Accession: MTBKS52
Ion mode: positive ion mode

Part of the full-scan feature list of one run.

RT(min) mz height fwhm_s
6.83 171.996 1.2e1 3
6.84 114.971 1.4e1 8
6.85 145.932 1.0e1 6
6.87 115.970 1.6e1 6
6.87 111.523 1.0e1 4
6.89 182.991 2.5e1 4
6.93 241.886 1.3e1 5
6.93 747.393 9.1e0 4
6.95 159.970 9.1e0 5
6.98 563.287 1.5e1 5
6.98 184.991 1.0e1 3
6.99 130.972 4.7e1 2
6.99 616.305 2.9e1 4
7.01 558.180 1.7e1 4
7.01 809.239 1.0e1 3
7.04 185.991 1.5e1 6
7.04 130.967 4.8e1 3
7.04 112.018 3.1e1 54
7.05 158.007 1.9e1 11
7.05 601.311 1.3e1 4
7.07 102.095 2.0e1 8
7.07 145.939 1.2e1 6
7.08 714.085 4.5e1 5
7.09 139.990 1.6e1 3
7.09 111.521 9.1e0 6
7.10 130.970 5.0e1 6
7.10 115.966 1.7e1 11
7.12 100.514 2.1e1 6
7.12 110.022 1.8e1 7
7.13 100.510 2.0e1 24
7.14 301.078 2.9e1 3
7.14 559.270 2.9e1 4
7.15 374.299 3.7e1 5
7.15 424.154 3.1e1 4
7.15 1094.506 4.0e1 2
7.15 135.118 3.5e1 4
7.15 121.106 1.7e1 4
7.15 1103.515 1.4e1 3
7.15 214.159 1.3e1 4
7.15 139.996 1.0e1 5
7.16 277.215 5.7e1 3
7.16 133.102 4.9e1 4
7.16 307.095 4.6e1 3
7.16 125.100 1.2e1 4
7.16 117.075 9.8e0 3
7.16 109.104 9.1e0 5
7.17 424.161 2.9e1 3
7.17 102.092 2.0e1 5
7.17 150.143 1.6e1 4
7.18 557.169 5.5e1 3
7.18 112.015 2.4e1 3
7.20 598.331 2.9e1 3
7.20 498.155 2.4e1 3
7.20 102.014 1.1e1 4
7.21 634.214 9.1e0 3
7.22 115.968 1.9e1 8
7.22 142.968 1.4e1 4
7.24 616.298 3.1e1 4
7.24 169.982 1.8e1 4
7.25 155.002 3.6e1 6
7.25 182.982 3.0e1 4
7.25 102.094 2.3e1 10
7.26 143.957 1.3e1 5
7.28 111.985 2.1e1 7
7.29 130.969 4.7e1 15
7.29 100.508 1.9e1 9
7.30 159.972 1.5e1 4
7.30 114.975 1.4e1 4
7.30 135.085 1.2e1 4
7.30 142.962 1.0e1 7
7.31 155.006 3.6e1 10
7.31 241.884 1.3e1 4
7.34 110.020 2.6e1 36
7.35 182.987 3.1e1 4
7.36 186.966 4.1e1 4
7.38 226.180 4.3e1 4
7.39 201.013 3.1e1 9
7.39 241.893 1.5e1 5
7.39 156.978 1.3e1 3
7.40 432.109 4.1e1 3
7.40 114.968 1.2e1 8
7.41 473.142 5.4e1 5
7.41 401.181 4.5e1 3
7.41 127.043 3.7e1 4
7.42 231.055 3.0e1 4
7.42 128.954 5.2e1 15
7.42 241.880 1.6e1 3
7.44 155.001 4.0e1 5
7.44 143.966 1.8e1 7
7.45 112.018 3.6e1 22
7.45 201.018 2.5e1 10
7.45 169.987 1.6e1 7
7.48 185.994 2.1e1 5
7.48 100.510 1.8e1 6
7.48 112.519 9.1e0 17
7.49 111.522 1.3e1 18
7.49 113.017 9.9e0 5
7.50 169.978 1.4e1 6
7.51 283.071 5.3e1 3
7.51 166.140 1.9e1 3
7.52 510.199 5.2e1 3
7.52 287.072 1.2e1 2
7.52 105.071 9.1e0 4
7.53 279.096 2.2e1 4
7.53 123.120 1.6e1 5
7.53 100.511 2.0e1 7
7.54 154.999 3.6e1 4
7.54 139.994 1.2e1 4
7.57 253.077 2.6e1 4
7.57 325.105 1.2e1 8
7.57 780.324 1.1e1 4
7.57 767.311 1.0e1 4
7.58 1110.571 1.7e1 3
7.59 167.145 5.7e1 4
7.59 151.115 4.6e1 4
7.59 722.409 3.6e1 3
7.59 1099.590 3.2e1 3
7.59 779.334 2.7e1 3
7.59 1068.602 1.8e1 4
7.59 109.101 1.5e1 3
7.59 596.311 6.0e1 4
7.59 426.185 4.4e1 5
7.59 376.308 3.8e1 3
7.59 1102.581 3.5e1 3
7.59 301.254 3.5e1 4
7.59 161.135 3.3e1 2
7.59 107.088 2.6e1 4
7.59 125.099 2.3e1 5
7.59 257.229 2.3e1 4
7.59 817.324 2.1e1 3
7.59 111.082 1.7e1 2
7.59 117.070 1.5e1 4
7.59 241.201 1.2e1 5
7.59 720.134 1.1e1 3
7.60 259.213 4.1e1 3
7.60 179.150 3.9e1 6
7.60 171.102 3.7e1 3
7.60 696.385 3.6e1 4
7.60 251.073 1.6e1 4
7.60 390.172 1.5e1 4
7.61 612.306 5.3e1 4
7.61 147.122 3.2e1 5
7.61 257.234 2.5e1 4
7.62 615.296 1.9e1 2
7.63 147.119 2.7e1 4
7.64 128.956 4.5e1 3
7.64 154.999 2.9e1 4
7.67 102.094 1.9e1 6
7.68 280.106 2.2e1 4
7.68 681.426 2.1e1 3
7.68 151.153 1.2e1 4
7.69 237.152 5.5e1 4
7.69 761.311 5.4e1 2
7.69 109.104 2.2e1 4
7.69 277.094 1.5e1 4
7.69 115.073 1.5e1 3
7.69 113.099 1.3e1 4
7.70 524.263 5.3e1 4
7.70 121.104 4.9e1 4
7.70 105.074 4.4e1 4
7.70 467.277 3.6e1 3
7.70 107.088 2.6e1 4
7.70 141.095 1.7e1 2
7.70 127.077 1.3e1 4
7.70 111.085 1.1e1 4
7.70 752.334 5.7e1 4
7.70 268.084 5.0e1 4
7.74 158.006 1.5e1 3
7.75 566.316 3.3e1 3
7.75 143.962 1.7e1 2
7.76 112.019 3.7e1 8
7.76 201.014 2.4e1 5
7.78 100.510 2.4e1 13
7.78 115.966 2.2e1 4
7.78 185.990 1.8e1 4
7.78 111.524 1.3e1 6
7.79 130.970 4.3e1 7
7.79 130.007 9.3e0 6
7.80 102.095 2.2e1 6
7.81 337.277 9.1e0 2
7.81 201.017 2.9e1 4
7.82 268.072 1.0e1 4
7.83 201.010 2.3e1 11
7.83 275.208 2.2e1 3
7.83 364.144 1.6e1 3
7.85 241.887 2.1e1 6
7.86 112.962 2.3e1 6
7.87 111.522 1.5e1 4
7.88 111.989 1.6e1 5
7.88 114.971 1.4e1 4
7.90 112.018 3.8e1 6
7.91 115.968 2.1e1 13
7.91 449.271 9.1e0 5
7.91 364.151 9.1e0 5
7.92 602.366 6.1e1 5
7.92 186.961 4.1e1 15
7.93 505.282 5.4e1 4
7.93 682.285 3.3e1 4
7.93 679.258 3.0e1 4
7.93 258.238 2.6e1 2
